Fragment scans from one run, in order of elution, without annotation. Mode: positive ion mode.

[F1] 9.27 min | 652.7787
MZ = [649.4162,505.3248,447.2913,389.2461,329.1553,313.1566,295.1481,255.1199,209.0748,197.0765,193.0798,181.0810,175.1320,137.0538,133.0846,123.0407,117.0899,115.0744]
int = [794,505,658,555,686,402,392,438,418,555,389,670,428,589,511,1000,675,505]

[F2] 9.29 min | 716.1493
MZ = [713.5425,329.1579,255.1186,237.1094,223.0939,209.0789,197.0767,195.0990,193.0819,181.0828,175.1300,157.1201,137.0568,133.0840,123.0408,117.0894,115.0746,99.0800]
int = [333,604,400,512,337,528,675,361,438,496,433,455,741,673,1000,654,364,404]

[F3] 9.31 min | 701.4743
MZ = [699.9658,699.7078,399.1945,329.1558,255.1162,237.1064,233.1749,209.0784,197.0753,195.0999,193.0840,181.0812,175.1318,137.0557,133.0859,123.0405,117.0899,87.0428]
int = [579,633,488,803,770,715,483,484,720,643,493,730,736,752,712,1000,881,483]

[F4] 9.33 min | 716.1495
MZ = [713.1282,712.7943,712.4563,341.1566,329.1526,267.1185,255.1190,237.1077,223.0933,209.0755,197.0765,195.0981,181.0809,175.1322,123.0408,117.0904,115.0750,99.0812]
int = [511,480,485,479,833,429,551,446,400,416,716,551,488,439,1000,555,500,393]

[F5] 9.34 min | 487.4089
MZ = [487.4084,485.3921,485.2646,297.1294,283.1150,255.1214,253.1023,221.1124,209.0769,197.0766,195.0952,181.0827,137.0547,123.0804,123.0408,99.0439,97.0648,95.0843]
int = [1000,75,26,30,28,34,27,29,93,55,32,65,42,35,108,33,36,27]

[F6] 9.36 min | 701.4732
MZ = [699.9678,699.4556,698.4526,505.3270,447.2906,341.1570,329.1540,271.1121,255.1182,237.1088,209.0781,197.0765,195.0975,181.0823,175.1299,137.0560,123.0407,117.0907]
int = [495,808,607,586,503,490,608,485,789,484,792,584,668,635,608,585,1000,1000]

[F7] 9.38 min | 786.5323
MZ = [786.5334,784.8641,784.5331,784.2003,783.8650,783.5303,737.4984,679.4514,563.3761,505.3292,447.2880,389.2484,237.1054,197.0763,175.1306,157.1204,123.0405,117.0897]
int = [1000,43,82,159,245,161,30,34,49,41,42,51,27,28,38,29,45,62]

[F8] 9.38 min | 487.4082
MZ = [487.4098,485.3929,485.2708,297.1285,267.1203,255.1178,223.0933,209.0753,197.0776,195.0979,183.0613,181.0819,169.0856,137.0957,137.0552,123.0786,123.0403,101.0594]
int = [1000,178,63,47,47,47,59,103,120,78,56,100,58,56,103,98,135,45]

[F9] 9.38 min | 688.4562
MZ = [688.4495,447.2853,329.1547,255.1196,237.1071,233.1725,209.0761,197.0770,195.0973,181.0822,175.1305,137.0561,133.0849,123.0403,117.0893,115.0736,99.0794,87.0440]
int = [1000,68,152,96,65,53,70,62,65,66,76,88,58,161,81,52,57,51]

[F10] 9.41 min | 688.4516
MZ = [688.4465,563.3690,505.3282,447.2815,389.2443,359.0236,355.0682,329.1547,255.1161,237.1070,211.0902,197.0762,195.0960,181.0815,137.0560,123.0408,117.0892,115.0724]
int = [1000,89,68,73,70,76,82,117,97,87,72,76,77,68,88,118,139,71]

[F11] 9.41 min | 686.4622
MZ = [683.7740,683.4393,683.1039,682.7711,505.3277,359.0249,355.0644,329.1513,255.1167,237.1060,233.1719,209.0761,197.0772,195.0955,181.0816,175.1301,123.0395,117.0892]
int = [323,799,1000,340,277,404,393,512,310,289,256,296,391,403,276,406,724,357]

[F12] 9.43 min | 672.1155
MZ = [668.7559,563.3620,505.3222,389.2426,369.1823,329.1514,325.1561,255.1143,251.1203,237.1061,233.1715,197.0743,181.0804,179.1019,175.1291,137.0547,123.0388,117.0893]
int = [420,343,412,421,376,634,328,534,347,429,391,389,500,402,333,632,1000,826]

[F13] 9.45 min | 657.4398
MZ = [655.3093,654.0867,505.3241,447.2801,389.2418,329.1515,295.1469,253.0986,237.1056,209.0737,197.0729,195.0970,193.0783,181.0802,175.1295,137.0546,123.0386,117.0887]
int = [429,445,442,540,717,739,533,519,664,605,699,574,511,693,500,667,1000,726]

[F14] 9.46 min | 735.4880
MZ = [732.1312,329.1505,255.1157,211.0898,209.0755,197.0734,195.0969,193.0798,181.0789,177.1086,175.1286,137.0544,133.0828,123.0377,117.0882,115.0730,99.0777,97.0622]
int = [430,625,770,540,585,710,658,597,693,784,728,433,608,990,1000,573,805,494]

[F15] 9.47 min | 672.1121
MZ = [669.4229,669.0883,668.7516,668.4197,357.2698,329.1507,255.1146,253.0986,251.1189,209.0726,197.0755,195.0935,181.0808,177.0864,137.0550,123.0388,117.0883,99.0784]
int = [317,476,1000,455,328,570,345,364,393,391,477,403,555,328,403,733,736,399]

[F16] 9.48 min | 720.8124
MZ = [717.5073,329.1520,255.1141,237.1057,223.0883,211.0896,209.0734,197.0736,181.0779,175.1284,157.1180,137.0545,133.0833,123.0393,117.0886,115.0722,99.0775,87.0430]
int = [372,500,595,337,276,569,474,735,472,482,318,641,726,1000,605,315,367,283]

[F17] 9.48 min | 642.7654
MZ = [639.4026,505.3214,447.2844,341.1512,329.1482,325.1552,295.1422,255.1161,237.1045,223.0886,209.0735,197.0746,193.0786,181.0791,175.1273,137.0531,123.0385,117.0888]
int = [662,437,459,428,746,384,383,461,464,445,402,699,398,452,429,404,1000,575]

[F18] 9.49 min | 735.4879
MZ = [733.5284,732.4628,732.1285,731.7950,447.2838,329.1493,255.1149,233.1681,197.0745,181.0797,175.1297,157.1193,137.0544,133.0831,123.0384,117.0889,115.0729,99.0785]
int = [479,712,761,869,449,489,400,384,683,433,547,391,572,410,893,1000,580,464]

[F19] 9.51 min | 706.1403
MZ = [703.5309,403.1880,387.1964,385.1776,329.1536,255.1153,253.0994,197.0754,195.0982,181.0799,177.1092,175.1293,157.1192,137.0560,133.0840,123.0400,117.0887,115.0724]
int = [384,457,351,387,791,639,401,947,573,501,507,499,445,506,343,1000,804,437]

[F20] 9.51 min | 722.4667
MZ = [722.4651,447.2810,403.1840,389.2418,329.1513,271.1132,267.1169,255.1174,237.1051,197.0754,195.0955,181.0810,175.1290,157.1196,137.0553,123.0396,117.0895,99.0785]
int = [1000,51,54,53,56,51,61,84,54,87,56,87,97,55,76,88,78,73]

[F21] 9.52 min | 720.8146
MZ = [717.7866,717.4584,717.1182,505.3250,403.1860,375.2102,329.1530,255.1166,237.1060,209.0742,197.0750,195.0956,193.0815,175.1294,137.0544,123.0394,117.0894,115.0740]
int = [452,1000,847,406,396,371,568,604,455,578,443,417,426,513,477,640,781,454]

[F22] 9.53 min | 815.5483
MZ = [815.5468,795.5305,737.4924,679.4545,621.4092,563.3682,505.3261,447.2865,389.2447,313.1929,233.1714,186.1215,184.0715,175.1306,157.1200,117.0890,115.0727,99.0794]
int = [1000,29,34,47,53,33,55,57,44,23,23,32,39,36,32,65,23,24]

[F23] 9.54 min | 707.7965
MZ = [707.7924,447.2867,403.1890,387.1924,329.1538,255.1162,237.1075,209.0743,197.0756,181.0803,175.1303,157.1206,137.0555,133.0836,123.0400,117.0893,115.0751,99.0797]
int = [1000,42,46,41,69,50,45,48,65,48,67,37,60,54,70,75,46,44]

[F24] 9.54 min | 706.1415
MZ = [703.1124,702.7817,702.4456,451.2497,447.2904,389.2453,387.1920,329.1559,255.1182,233.1728,197.0763,195.0969,181.0811,175.1304,137.0552,123.0405,117.0894,99.0797]
int = [454,851,1000,383,510,416,415,662,559,413,726,448,831,598,616,796,667,488]

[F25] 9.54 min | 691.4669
MZ = [689.4524,689.2066,688.9517,688.7022,688.4509,389.2441,385.1808,329.1542,255.1156,197.0764,195.0990,181.0820,175.1302,157.1200,137.0555,123.0407,117.0889,115.0737]
int = [370,496,919,666,1000,414,521,658,439,404,438,405,772,521,370,734,440,425]

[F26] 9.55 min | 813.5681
MZ = [810.1795,809.8490,737.4907,679.4529,621.4065,563.3704,505.3275,447.2867,389.2457,233.1718,186.1210,184.0704,175.1305,157.1196,123.0402,117.0889,115.0724,99.0788]
int = [328,289,419,467,423,336,435,468,459,450,362,307,852,346,285,1000,356,417]

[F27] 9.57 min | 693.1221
MZ = [693.1166,679.4500,505.3209,447.2829,389.2467,349.1822,329.1512,255.1171,197.0771,195.0972,193.0808,181.0815,175.1296,157.1208,137.0559,133.0842,123.0406,117.0892]
int = [1000,49,65,73,45,44,54,62,79,47,49,51,76,38,50,40,53,80]

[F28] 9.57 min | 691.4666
MZ = [689.2050,688.9533,688.7028,688.4498,688.1084,505.3252,447.2855,389.2394,329.1559,255.1159,197.0741,195.0986,181.0824,175.1297,137.0550,133.0825,123.0401,117.0890]
int = [410,877,657,1000,640,396,537,399,561,429,366,333,372,377,401,321,497,546]

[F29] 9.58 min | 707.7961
MZ = [707.7928,679.4550,505.3288,447.2849,403.1888,393.2051,389.2436,387.1909,329.1508,255.1153,209.0743,197.0758,193.0804,175.1291,137.0563,123.0392,117.0893,115.0728]
int = [1000,55,75,83,49,76,69,53,92,56,49,81,53,68,83,96,87,54]

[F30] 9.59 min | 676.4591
MZ = [673.5288,673.4324,673.0985,563.3721,447.2874,329.1514,255.1159,237.1062,233.1730,211.0909,197.0751,181.0807,175.1302,157.1194,133.0839,123.0399,117.0900,108.0842]
int = [664,636,817,670,557,838,584,610,522,509,669,646,929,498,561,1000,879,501]

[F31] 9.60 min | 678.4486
MZ = [678.4428,675.4249,621.4079,505.3290,483.2998,447.2895,389.2451,329.1565,255.1164,211.0920,209.0746,181.0806,175.1290,157.1207,137.0558,123.0401,117.0883,115.0741]
int = [1000,44,46,52,44,49,57,69,47,46,47,45,46,46,62,104,98,42]

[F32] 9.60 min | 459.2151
MZ = [403.2719,269.1320,255.1166,253.0992,251.1221,223.0923,209.0755,197.0759,195.0962,193.0807,183.0614,181.0818,179.1028,179.0645,165.0860,137.0547,125.0189,123.0397]
int = [166,200,494,145,145,152,171,354,237,307,235,376,147,231,205,515,151,1000]

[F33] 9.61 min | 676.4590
MZ = [673.7723,673.5218,673.4386,673.0982,563.3733,505.3301,447.2899,389.2469,329.1546,255.1184,209.0755,181.0808,175.1308,137.0544,123.0395,117.0898,115.0735,99.0797]
int = [374,386,697,1000,430,457,466,392,623,474,451,452,564,444,656,958,405,570]

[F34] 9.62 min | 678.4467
MZ = [678.4433,653.4026,621.4106,505.3291,447.2885,409.2596,389.2448,329.1534,255.1174,197.0746,193.0807,175.1301,157.1218,137.0562,123.0794,123.0403,117.0891,115.0742]
int = [1000,35,32,50,66,33,51,48,37,45,37,57,31,35,34,45,80,33]

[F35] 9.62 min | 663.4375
MZ = [663.4341,661.4421,563.3748,505.3246,447.2855,389.2506,329.1554,255.1186,233.1729,209.0771,181.0806,175.1297,157.1196,137.0554,133.0844,123.0392,117.0896,87.0437]
int = [1000,47,45,44,80,53,67,49,55,53,60,83,53,50,46,89,100,46]

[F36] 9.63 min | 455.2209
MZ = [281.1310,269.1313,255.1164,237.1087,235.1281,223.0921,209.0742,197.0775,195.0968,193.0814,181.0810,179.1067,179.0665,137.0550,123.0794,123.0397,121.0616,109.0998]
int = [177,185,363,215,209,319,497,321,194,289,256,279,215,240,237,1000,219,306]

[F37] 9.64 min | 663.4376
MZ = [663.4344,661.5282,621.4163,563.3715,505.3253,461.2848,447.2887,389.2462,329.1530,211.0906,197.0750,181.0819,175.1302,137.0558,123.0411,117.0898,115.0740,99.0790]
int = [1000,39,46,43,56,42,83,57,39,42,53,62,45,52,47,100,47,40]

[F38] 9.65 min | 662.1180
MZ = [660.5165,659.5094,659.0959,658.7573,621.4124,563.3727,505.3286,447.2926,432.2616,329.1525,255.1171,233.1715,197.0763,175.1315,137.0552,123.0402,117.0893,115.0735]
int = [356,699,403,421,484,372,623,408,342,603,373,392,589,612,440,964,1000,475]

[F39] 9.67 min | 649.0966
MZ = [649.0941,647.4445,621.4132,563.3729,505.3314,447.2896,389.2448,329.1542,255.1203,237.1076,197.0751,195.0979,181.0844,179.1018,175.1335,137.0564,123.0393,117.0894]
int = [1000,47,48,47,65,59,60,101,81,58,65,45,49,51,70,60,97,75]

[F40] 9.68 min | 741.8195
MZ = [741.8167,549.3389,505.3253,447.2881,329.1556,255.1203,209.0758,197.0751,195.0988,181.0810,175.1308,137.0547,133.0844,123.0404,117.0891,115.0740,99.0800,89.0580]
int = [1000,38,37,43,61,34,48,53,45,34,53,72,39,64,86,32,41,31]

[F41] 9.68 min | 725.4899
MZ = [723.4654,723.2111,722.7991,722.4715,722.1320,721.8003,385.1806,255.1165,251.1245,197.0767,181.0822,177.1124,175.1310,157.1193,133.0836,123.0395,117.0898,115.0737]
int = [609,419,475,709,598,513,491,530,479,500,488,423,1000,632,499,909,785,574]

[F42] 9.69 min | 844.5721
MZ = [844.5715,795.5386,737.4950,679.4547,621.4141,563.3719,505.3287,447.2893,389.2457,233.1723,186.1221,184.0724,175.1312,157.1202,157.1014,123.0402,117.0899,115.0743]
int = [1000,21,32,40,42,45,51,51,40,17,25,20,40,20,20,19,39,17]

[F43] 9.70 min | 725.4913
MZ = [722.4686,722.1309,721.8046,563.3682,447.2882,411.2491,329.1539,255.1186,251.1206,181.0806,175.1320,157.1208,137.0550,133.0852,123.0394,117.0895,115.0744,99.0793]
int = [512,750,568,318,390,323,342,440,362,421,631,442,477,517,613,1000,362,470]

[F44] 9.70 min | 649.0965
MZ = [649.0922,647.3153,621.4092,505.3270,447.2853,343.1671,329.1561,255.1167,251.1228,197.0784,195.0983,183.0593,181.0813,175.1286,137.0556,123.0793,123.0404,117.0902]
int = [1000,43,60,45,68,49,105,51,63,64,43,50,79,58,61,46,106,62]

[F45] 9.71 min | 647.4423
MZ = [645.5031,644.5215,644.4247,644.0851,345.1463,341.1508,329.1539,255.1174,237.1069,197.0755,195.0963,193.0827,183.0606,181.0813,175.1303,137.0555,123.0395,117.0897]
int = [572,344,481,599,338,402,896,579,401,730,402,457,413,700,393,407,1000,392]

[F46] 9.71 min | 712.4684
MZ = [712.4660,387.1942,329.1575,255.1192,223.0887,211.0917,209.0757,197.0775,195.0969,181.0818,177.1093,175.1311,157.1208,137.0552,133.0854,123.0402,117.0898,115.0737]
int = [1000,30,25,37,26,31,27,44,26,37,24,39,32,39,28,65,51,43]

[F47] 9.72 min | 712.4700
MZ = [712.4651,505.3158,447.2876,329.1539,255.1160,251.1212,237.1074,223.0931,209.0763,195.0981,193.0815,181.0830,175.1304,157.1202,133.0844,123.0404,117.0900,99.0792]
int = [1000,30,39,34,40,28,48,31,30,35,29,43,49,31,42,63,71,36]

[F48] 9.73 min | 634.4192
MZ = [634.4182,631.5147,631.4016,447.2867,389.2429,329.1543,255.1159,237.1075,211.0906,209.0766,197.0756,193.0806,181.0813,175.1291,137.0562,123.0408,117.0899,115.0738]
int = [1000,66,54,64,47,208,65,61,59,52,88,65,69,58,81,138,65,47]

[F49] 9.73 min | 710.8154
MZ = [707.7920,707.4567,707.1218,621.4095,563.3607,505.3228,389.2395,329.1559,255.1176,237.1082,233.1712,197.0770,181.0824,175.1299,157.1199,123.0409,117.0888,115.0748]
int = [412,1000,540,403,428,406,402,413,392,444,456,670,561,953,484,729,626,376]

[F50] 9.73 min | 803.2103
MZ = [803.2110,799.8453,795.5396,737.4962,583.3865,554.3633,525.3450,505.3303,496.3243,467.3029,447.2861,438.2814,409.2646,380.2423,233.1727,175.1305,157.1201,117.0897]
int = [1000,51,67,64,54,74,83,54,82,82,64,85,70,53,50,88,67,128]

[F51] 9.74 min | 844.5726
MZ = [844.5712,795.5392,790.8499,790.5176,790.1768,737.4961,679.4497,621.4120,563.3726,505.3289,447.2881,389.2502,186.1213,175.1300,157.1016,137.0560,123.0405,117.0896]
int = [1000,28,29,35,37,30,50,32,45,30,48,36,32,28,32,33,32,49]

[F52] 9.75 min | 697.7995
MZ = [697.7939,563.3724,505.3335,447.2882,329.1540,255.1178,237.1088,209.0766,197.0762,195.0977,181.0833,175.1319,157.1222,137.0567,123.0409,117.0899,115.0751,99.0799]
int = [1000,28,27,34,28,33,40,30,45,32,36,39,27,30,71,57,36,35]

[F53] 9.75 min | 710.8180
MZ = [707.7934,707.4633,707.1227,563.3713,505.3208,447.2849,329.1584,237.1111,209.0741,197.0768,195.0983,181.0814,175.1318,137.0565,123.0406,117.0892,115.0750,99.0791]
int = [715,909,605,607,705,716,538,540,564,505,644,517,810,573,644,1000,606,580]

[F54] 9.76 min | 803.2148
MZ = [803.2136,800.1857,799.8491,799.5131,795.5381,737.4956,554.3667,525.3470,496.3261,467.3020,447.2896,438.2834,409.2638,233.1739,186.1232,175.1320,157.1205,117.0903]
int = [1000,65,82,50,57,52,69,82,80,67,70,60,54,51,54,82,51,87]

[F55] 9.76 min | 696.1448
MZ = [693.1240,692.7823,679.4492,505.3354,447.2899,389.2461,255.1181,233.1704,223.0926,209.0782,197.0770,195.0964,181.0824,175.1316,137.0578,123.0404,117.0896,115.0748]
int = [535,634,549,745,753,662,580,521,489,574,727,614,641,868,493,1000,991,526]

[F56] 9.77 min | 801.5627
MZ = [799.8490,799.5164,795.5407,737.5031,621.4183,554.3651,525.3468,505.3340,496.8266,496.3257,467.3046,447.2891,438.7894,438.2838,409.2636,175.1330,117.0900,99.0796]
int = [1000,675,538,468,545,548,542,456,461,669,724,483,477,805,656,696,979,522]

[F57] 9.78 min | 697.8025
MZ = [697.7998,679.4594,621.4182,505.3344,447.2916,389.2517,267.1211,209.0793,197.0783,193.0826,181.0840,175.1331,157.1207,137.0573,133.0866,123.0420,117.0908,115.0744]
int = [1000,34,27,49,34,38,40,44,42,34,38,47,34,27,35,57,55,30]

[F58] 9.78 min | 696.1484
MZ = [693.4628,693.1240,692.7880,692.4552,679.4567,621.4149,563.3777,505.3377,447.2924,389.2507,197.0783,195.1014,181.0838,175.1324,157.1223,123.0413,117.0911,99.0808]
int = [392,665,742,421,633,422,484,581,455,421,609,386,458,599,408,566,1000,621]

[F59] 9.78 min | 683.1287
MZ = [683.1236,679.4542,563.3768,505.3377,461.2878,447.2915,389.2524,329.1583,255.1213,237.1097,209.0797,197.0773,181.0839,175.1324,157.1214,137.0575,123.0421,117.0912]
int = [1000,36,32,38,29,57,30,31,36,43,45,41,37,58,34,31,92,62]

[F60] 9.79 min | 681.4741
MZ = [679.4476,679.1918,678.4531,678.2105,505.3328,447.2937,389.2539,255.1174,233.1752,197.0776,181.0838,175.1319,157.1225,137.0580,133.0864,123.0417,117.0909,115.0763]
int = [849,506,630,502,488,515,665,436,436,696,628,628,466,501,500,1000,686,463]

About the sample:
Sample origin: Mus musculus
Instrument: maXis
Preparation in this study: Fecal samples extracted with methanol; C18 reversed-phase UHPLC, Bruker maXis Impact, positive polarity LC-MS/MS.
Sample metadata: material: feces; method: C18 RP-UHPLC, positive mode, maXis Impact; extract: methanol
Title: SEED Mouse Fecal
